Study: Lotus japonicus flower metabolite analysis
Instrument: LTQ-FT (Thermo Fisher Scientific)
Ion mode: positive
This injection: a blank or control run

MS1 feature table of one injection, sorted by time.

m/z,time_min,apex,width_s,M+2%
437.345,5.75,1.6e3,4,-
437.346,6.70,1.5e3,6,-
277.139,6.78,1.5e3,6,-
281.251,7.32,1.2e3,4,-
437.346,7.62,1.6e3,10,-
277.139,7.65,1.4e3,13,-
249.202,7.78,1.5e3,9,-
277.139,7.86,1.0e3,6,-
1121.996,7.88,1.4e3,6,-
249.202,7.88,1.3e3,8,-
464.373,7.89,1.3e3,6,-
249.202,8.10,1.5e3,4,-
249.202,8.31,1.6e3,9,-
246.170,8.36,1.4e3,6,-
208.162,8.46,1.2e3,4,-
246.170,8.64,1.5e3,15,-
464.374,8.78,1.1e3,6,-
279.159,8.84,1.0e3,6,-
249.202,8.88,1.6e3,19,-
464.373,8.92,1.6e3,17,-
323.299,9.08,5.9e2,5,-
279.159,9.14,1.6e3,5,-
243.243,9.20,9.4e2,7,-
246.170,9.30,1.6e3,9,-
249.202,9.30,1.6e3,14,-
1122.006,9.41,1.6e3,6,-
243.243,9.70,1.4e3,6,-
464.374,9.70,1.2e3,12,-
437.346,9.74,1.7e3,17,-
249.202,9.83,1.3e3,8,-
266.228,10.06,1.7e3,16,-
437.346,10.13,1.5e3,42,-
464.373,10.17,9.9e2,5,-
1421.980,10.32,1.4e3,6,-
243.243,10.32,1.1e3,6,-
1321.989,10.42,1.2e3,9,-
243.243,10.42,9.7e2,6,-
249.202,10.58,1.5e3,16,-
243.243,10.69,1.2e3,12,-
266.228,10.85,1.6e3,12,-
1121.997,10.98,1.5e3,12,-
243.243,11.00,1.4e3,18,-
246.170,11.02,1.1e3,9,-
266.228,11.12,1.5e3,16,-
249.202,11.12,9.7e2,12,-
279.159,11.26,1.5e3,9,-
464.373,11.37,1.3e3,13,-
249.202,11.39,8.3e2,11,-
246.170,11.48,1.1e3,8,-
1122.000,11.57,1.4e3,8,-
295.262,11.63,8.4e2,5,-
249.202,11.67,1.3e3,7,-
464.374,11.94,1.3e3,5,-
229.143,11.98,1.6e3,18,-
279.159,11.98,1.3e3,8,-
249.202,12.04,1.3e3,7,-
243.243,12.19,1.3e3,7,-
249.202,12.20,1.7e3,8,-
378.358,12.20,9.7e2,5,-
277.139,12.34,8.6e2,6,-
266.228,12.42,1.6e3,26,-
243.243,12.43,1.1e3,10,-
249.202,12.45,1.5e3,13,-
208.162,12.51,1.1e3,5,-
229.143,12.64,1.4e3,15,-
243.243,12.64,1.1e3,5,-
464.373,12.72,1.2e3,8,-
266.228,12.78,1.3e3,10,-
464.375,13.01,1.4e3,6,-
437.346,13.03,1.6e3,5,-
243.243,13.03,9.6e2,5,-
437.346,13.17,1.7e3,5,-
266.228,13.64,1.2e3,4,-
324.207,13.66,1.7e3,24,-
287.055,13.74,8.3e2,7,-
1221.992,13.78,1.7e3,6,-
1321.993,13.82,1.1e3,5,-
229.143,13.90,8.7e2,5,-
249.202,13.91,1.1e3,7,-
328.915,13.94,7.7e2,7,-
249.202,14.08,8.8e2,10,-
1122.000,14.09,1.7e3,12,-
266.228,14.19,1.4e3,24,-
1321.995,14.50,1.7e3,2,-
437.346,14.54,1.6e3,11,-
1121.997,14.56,1.6e3,9,-
312.943,14.62,1.1e3,9,-
279.159,14.64,1.2e3,13,-
437.346,14.80,1.6e3,12,-
266.228,14.82,1.4e3,6,-
437.346,14.98,1.4e3,14,-
243.243,14.98,1.3e3,6,-
464.374,15.10,9.3e2,6,-
266.228,15.26,1.4e3,5,-
437.346,15.32,1.6e3,7,-
266.228,15.46,1.6e3,6,-
312.943,15.54,7.4e2,6,-
1221.992,15.56,1.1e3,5,-
312.943,15.80,9.5e2,5,-
324.207,15.87,1.5e3,11,-
279.159,15.99,1.0e3,6,-
249.202,16.08,1.3e3,9,-
224.012,16.08,1.2e3,4,-
324.207,16.16,1.4e3,20,-
464.374,16.18,8.6e2,8,-
266.228,16.20,1.3e3,17,-
279.159,16.24,9.7e2,8,-
437.346,16.28,1.6e3,32,-
610.182,16.34,6.1e2,4,-
266.228,16.36,1.3e3,24,-
464.374,16.38,8.6e2,8,-
249.202,16.46,7.8e2,5,-
437.346,16.60,1.6e3,11,-
249.202,16.70,1.1e3,8,-
287.055,16.72,9.6e2,4,-
279.159,16.87,1.1e3,10,-
306.264,16.87,8.7e2,5,-
249.202,17.05,1.5e3,4,-
266.228,17.14,1.3e3,5,-
1221.986,17.50,1.3e3,3,-
249.202,17.50,9.3e2,7,-
437.346,17.67,1.1e3,5,-
266.228,17.72,1.5e3,15,-
268.212,17.91,1.2e3,14,-
268.213,17.98,9.3e2,4,-
437.346,18.07,1.2e3,24,-
279.159,18.07,1.0e3,15,-
268.212,18.26,1.0e3,8,-
437.345,18.36,1.1e3,8,-
268.212,18.41,1.2e3,7,-
266.228,18.53,1.4e3,43,-
266.228,18.67,1.4e3,9,-
268.212,18.71,7.8e2,6,-
437.345,18.72,1.3e3,13,-
1122.000,18.83,1.2e3,7,-
249.202,18.96,9.4e2,6,-
437.346,19.08,1.4e3,8,-
1221.992,19.10,1.3e3,4,-
279.159,19.16,9.4e2,9,-
212.149,19.36,1.4e3,22,-
437.346,19.40,1.2e3,5,-
1121.995,19.44,1.5e3,4,-
241.184,19.52,1.7e3,10,-
437.346,19.66,1.3e3,13,-
279.159,19.78,1.0e3,6,-
324.207,19.90,1.4e3,19,-
266.228,19.94,1.7e3,27,-
241.184,19.94,1.5e3,6,-
324.207,20.03,1.6e3,6,-
213.018,20.03,7.6e2,6,-
241.184,20.06,7.8e2,6,-
229.143,20.20,8.3e2,5,-
266.228,20.42,1.6e3,14,-
266.228,20.59,1.6e3,8,-
324.207,21.14,1.7e3,13,-
240.152,21.25,1.6e3,5,-
266.228,21.28,1.2e3,7,-
1221.998,21.31,1.2e3,6,-
212.149,21.75,8.9e2,5,-
266.228,21.91,1.2e3,8,-
1321.979,21.98,1.1e3,3,-
437.345,22.25,1.1e3,6,-
284.202,22.30,1.2e3,7,-
437.346,22.48,1.2e3,7,-
284.202,22.55,1.7e3,11,-
280.248,22.65,1.3e3,6,-
249.202,22.77,8.2e2,10,-
284.202,22.84,1.5e3,5,-
1221.989,23.10,9.5e2,4,-
266.228,23.18,1.4e3,22,-
279.159,23.40,1.4e3,4,-
322.295,23.58,1.7e3,5,-
266.228,23.93,1.2e3,4,-
300.196,24.09,1.4e3,10,-
249.202,24.09,1.1e3,5,-
280.248,24.30,1.5e3,23,-
300.196,24.33,8.6e2,8,-
261.131,24.44,1.4e3,4,-
266.228,24.44,1.2e3,5,-
266.228,24.58,1.6e3,22,-
249.202,24.63,1.2e3,8,-
280.248,24.66,1.4e3,11,-
266.228,25.11,1.1e3,5,-
249.202,25.43,7.2e2,7,-
324.207,25.58,1.7e3,5,-
266.228,25.67,1.1e3,4,-
301.205,26.08,1.1e3,9,-
280.248,26.15,1.3e3,7,-
437.345,26.35,1.1e3,8,-
280.248,26.40,1.5e3,41,-
324.207,26.59,1.3e3,11,-
349.183,26.65,1.1e3,8,-
437.346,26.74,1.3e3,12,-
324.207,26.85,1.5e3,9,-
305.157,26.85,8.3e2,6,-
266.228,26.98,1.4e3,14,-
280.248,27.01,1.7e3,6,-
301.205,27.05,1.3e3,7,-
261.131,27.14,7.8e2,6,-
266.228,27.18,1.3e3,10,-
301.205,27.20,8.2e2,5,-
279.159,27.20,6.5e2,5,-
280.248,27.33,1.5e3,4,-
266.228,27.34,1.2e3,9,-
324.207,27.36,1.6e3,7,-
280.248,27.49,1.1e3,6,-
327.202,27.63,1.6e3,4,-
266.228,27.87,1.6e3,9,-
239.149,27.90,1.4e3,13,-
266.228,27.99,1.3e3,7,-
327.201,28.05,1.5e3,7,-
280.248,28.08,1.6e3,28,-
301.205,28.12,8.8e2,8,-
266.229,28.14,1.3e3,7,-
345.231,28.37,1.4e3,7,-
280.248,28.39,1.6e3,19,-
283.175,28.39,1.5e3,23,-
266.228,28.45,1.2e3,19,-
373.263,28.47,9.2e2,6,-
371.228,28.51,7.9e2,7,-
239.149,28.53,1.5e3,26,-
345.231,28.55,1.2e3,8,-
327.202,28.59,1.2e3,11,-
437.346,28.59,1.0e3,6,-
266.228,28.76,1.7e3,8,-
283.175,28.78,1.6e3,7,-
249.202,28.78,7.4e2,5,-
266.228,28.88,1.2e3,6,-
249.202,29.00,1.5e3,12,-
389.258,29.00,1.4e3,5,-
283.175,29.08,1.4e3,7,-
266.228,29.11,1.3e3,12,-
327.201,29.29,1.1e3,8,-
280.248,29.38,1.5e3,6,-
249.202,29.38,9.4e2,7,-
345.231,29.43,1.0e3,12,-
389.258,29.50,1.2e3,8,-
280.248,29.54,1.1e3,8,-
327.201,29.58,8.6e2,5,-
280.249,29.70,1.2e3,5,-
283.175,29.74,1.4e3,10,-
266.228,29.78,1.4e3,11,-
327.202,29.78,9.0e2,10,-
283.175,29.92,1.6e3,6,-
266.228,29.94,1.4e3,18,-
249.202,29.96,1.1e3,6,-
345.231,30.31,1.3e3,7,-
239.149,30.41,1.3e3,17,-
505.342,30.56,1.6e3,7,-
327.202,30.58,1.2e3,5,-
280.248,30.61,1.6e3,10,-
329.236,30.67,1.6e3,23,-
266.228,30.73,1.4e3,13,-
280.248,30.89,1.5e3,33,-
432.280,31.15,1.5e3,6,-
287.055,31.21,6.4e2,5,-
266.228,31.39,1.2e3,19,-
432.281,31.43,1.7e3,14,-
283.175,31.45,1.2e3,10,-
324.207,31.51,1.2e3,6,-
266.228,31.53,1.3e3,5,-
329.237,31.65,1.5e3,20,-
280.248,31.65,1.5e3,12,-
283.175,31.65,1.4e3,16,-
249.202,31.65,1.2e3,17,-
266.228,31.79,1.6e3,37,-
416.286,31.89,1.6e3,14,-
249.202,31.97,1.2e3,10,-
416.285,32.03,1.2e3,7,-
437.345,32.13,1.3e3,8,-
283.175,32.24,1.3e3,22,-
239.149,32.36,1.4e3,13,-
416.286,32.43,1.6e3,18,-
239.149,32.72,1.6e3,26,-
283.175,32.78,1.2e3,11,-
329.236,32.79,9.8e2,6,-
437.346,32.84,9.0e2,5,-
280.248,32.92,1.6e3,48,-
416.285,32.92,1.5e3,11,-
437.346,33.00,1.1e3,7,-
329.236,33.20,1.1e3,10,-
437.346,33.22,8.9e2,11,-
287.055,33.24,8.9e2,5,-
266.228,33.28,1.5e3,16,-
416.286,33.32,1.5e3,11,-
283.175,33.38,1.7e3,7,-
432.280,33.38,9.2e2,6,-
1121.995,33.43,9.9e2,5,-
239.149,33.49,9.5e2,11,-
432.281,33.51,1.1e3,6,-
329.236,33.53,1.2e3,13,-
437.345,33.61,1.1e3,10,-
239.149,33.67,1.6e3,10,-
432.281,33.71,1.1e3,7,-
416.285,33.75,1.2e3,6,-
306.264,33.93,1.6e3,5,-
329.236,33.93,1.4e3,17,-
279.159,33.93,9.9e2,6,-
266.228,33.95,1.5e3,48,-
283.175,34.08,9.5e2,6,-
283.175,34.23,1.2e3,6,-
249.202,34.23,1.0e3,7,-
239.149,34.31,1.3e3,15,-
280.248,34.41,1.6e3,21,-
249.202,34.51,8.2e2,10,-
249.202,34.63,1.1e3,10,-
280.248,34.65,1.4e3,7,-
266.228,34.67,1.5e3,68,-
416.286,34.74,1.2e3,11,-
432.281,34.88,1.4e3,5,-
239.149,35.00,1.6e3,18,-
249.202,35.04,1.2e3,6,-
324.207,35.10,1.4e3,5,-
249.202,35.28,1.5e3,7,-
239.149,35.36,1.1e3,13,-
432.280,35.52,1.3e3,11,-
239.149,35.88,1.3e3,30,-
416.287,35.91,1.2e3,8,-
329.237,35.93,1.4e3,6,-
306.264,35.97,8.8e2,5,-
283.175,36.05,1.1e3,11,-
280.248,36.17,1.3e3,13,-
249.202,36.19,1.3e3,12,-
283.175,36.33,1.2e3,7,-
416.285,36.37,1.0e3,6,-
266.228,36.43,1.4e3,17,-
306.264,36.48,1.6e3,6,-
283.175,36.74,1.5e3,7,-
239.149,36.74,1.4e3,5,-
280.248,36.74,1.4e3,28,-
306.264,36.80,9.8e2,10,-
283.175,36.87,1.1e3,7,-
280.248,36.90,1.5e3,8,-
249.202,36.95,1.1e3,5,-
266.228,37.00,1.3e3,8,-
280.248,37.00,1.2e3,10,-
266.228,37.12,1.4e3,8,-
239.149,37.26,1.3e3,37,-
266.228,37.31,1.4e3,57,-
249.202,37.34,9.0e2,10,-
239.149,37.66,1.3e3,13,-
249.202,37.68,1.0e3,9,-
306.264,37.77,1.4e3,7,-
280.248,37.91,1.4e3,17,-
324.207,38.04,1.5e3,16,-
416.285,38.08,1.7e3,5,-
329.236,38.08,1.4e3,11,-
283.175,38.12,1.1e3,12,-
280.248,38.16,1.4e3,10,-
249.202,38.32,1.1e3,5,-
329.236,38.37,1.3e3,6,-
266.228,38.45,1.4e3,5,-
280.248,38.47,1.1e3,6,-
249.202,38.51,1.3e3,10,-
239.149,38.51,1.3e3,8,-
279.159,38.61,9.0e2,6,-
345.231,38.87,1.0e3,11,-
239.149,38.87,8.7e2,7,-
280.248,38.93,1.2e3,30,-
239.149,38.97,1.3e3,9,-
249.202,39.03,1.1e3,8,-
249.202,39.11,1.0e3,5,-
329.236,39.26,1.3e3,14,-
249.202,39.26,1.2e3,6,-
280.248,39.26,1.2e3,31,-
283.175,39.36,1.1e3,9,-
266.228,39.58,1.7e3,43,-
249.202,39.70,1.5e3,12,-
239.149,39.70,1.3e3,14,-
285.210,39.72,1.5e3,18,-
249.202,40.00,1.0e3,11,-
283.175,40.00,9.2e2,11,-
266.228,40.31,1.5e3,18,-
266.228,40.58,1.3e3,7,-
249.202,40.58,1.1e3,13,-
261.130,40.59,9.7e2,5,-
249.202,40.66,1.4e3,8,-
285.210,40.77,1.6e3,17,-
239.149,40.85,1.0e3,8,-
266.228,40.89,1.3e3,14,-
280.248,41.08,1.1e3,8,-
266.228,41.09,1.4e3,20,-
283.175,41.21,9.9e2,8,-
266.228,41.33,1.6e3,11,-
306.264,41.49,8.9e2,8,-
329.236,41.61,1.4e3,13,-
252.213,41.74,1.4e3,4,-
294.259,41.90,1.5e3,5,-
305.157,41.90,1.5e3,4,-
249.202,41.98,9.8e2,4,-
266.228,41.99,1.5e3,7,-
217.105,42.17,1.2e3,14,-
283.175,42.36,9.6e2,5,-
249.202,42.40,1.3e3,11,-
392.288,42.42,1.5e3,14,-
285.210,42.46,1.5e3,7,-
239.149,42.47,1.5e3,11,-
229.141,42.47,1.3e3,14,-
266.228,42.53,9.9e2,6,-
225.189,42.82,1.0e3,4,-
